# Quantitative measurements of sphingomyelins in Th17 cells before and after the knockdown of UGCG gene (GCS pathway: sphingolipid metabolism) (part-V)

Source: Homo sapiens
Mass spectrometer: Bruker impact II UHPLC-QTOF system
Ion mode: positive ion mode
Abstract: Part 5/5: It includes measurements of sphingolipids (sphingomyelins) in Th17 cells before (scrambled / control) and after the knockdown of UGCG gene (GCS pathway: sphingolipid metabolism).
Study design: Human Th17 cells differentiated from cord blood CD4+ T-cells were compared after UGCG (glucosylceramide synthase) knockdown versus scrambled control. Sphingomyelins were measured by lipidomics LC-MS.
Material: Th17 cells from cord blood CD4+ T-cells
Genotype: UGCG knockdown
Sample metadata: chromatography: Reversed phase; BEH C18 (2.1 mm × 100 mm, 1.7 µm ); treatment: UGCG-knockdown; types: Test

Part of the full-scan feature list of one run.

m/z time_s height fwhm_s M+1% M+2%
636.490 341 7.7e2 5 - -
547.398 341 1.2e3 5 - -
463.412 342 2.5e3 4 34 -
585.353 342 2.1e3 5 34 -
646.477 342 1.9e3 8 - -
501.369 342 1.0e3 4 - -
916.147 342 1.0e3 8 - -
502.371 342 1.0e3 20 - -
616.777 342 8.6e2 5 - -
712.521 342 8.5e2 12 - -
449.336 342 8.5e2 8 - -
548.399 342 8.0e2 2 - -
716.555 342 4.9e3 14 51 -
719.566 342 1.5e3 7 51 -
576.408 342 9.2e2 15 - -
301.139 343 2.9e3 103 - -
770.565 343 1.6e3 11 - -
575.404 343 1.0e3 8 - -
736.580 343 8.6e2 5 - -
521.526 343 8.4e2 4 - -
275.256 343 8.1e2 12 - -
623.450 343 7.9e2 7 - -
717.586 343 3.7e3 6 55 -
258.277 344 7.8e2 11 - -
571.458 344 7.6e2 49 - -
387.360 345 5.3e3 5 29 -
844.487 345 4.4e3 4 54 -
788.623 345 3.5e3 5 47 -
846.537 345 2.9e3 5 55 -
870.503 345 1.5e3 5 73 84
872.532 345 1.4e3 3 52 -
831.567 345 1.4e3 5 - -
893.633 345 1.4e3 9 86 -
387.232 345 1.4e3 29 - -
940.519 345 1.2e3 4 - -
421.285 345 1.1e3 3 - -
385.810 345 1.0e3 4 - -
579.418 345 9.3e2 3 - -
678.540 345 8.9e2 5 - -
956.493 345 8.8e2 4 - -
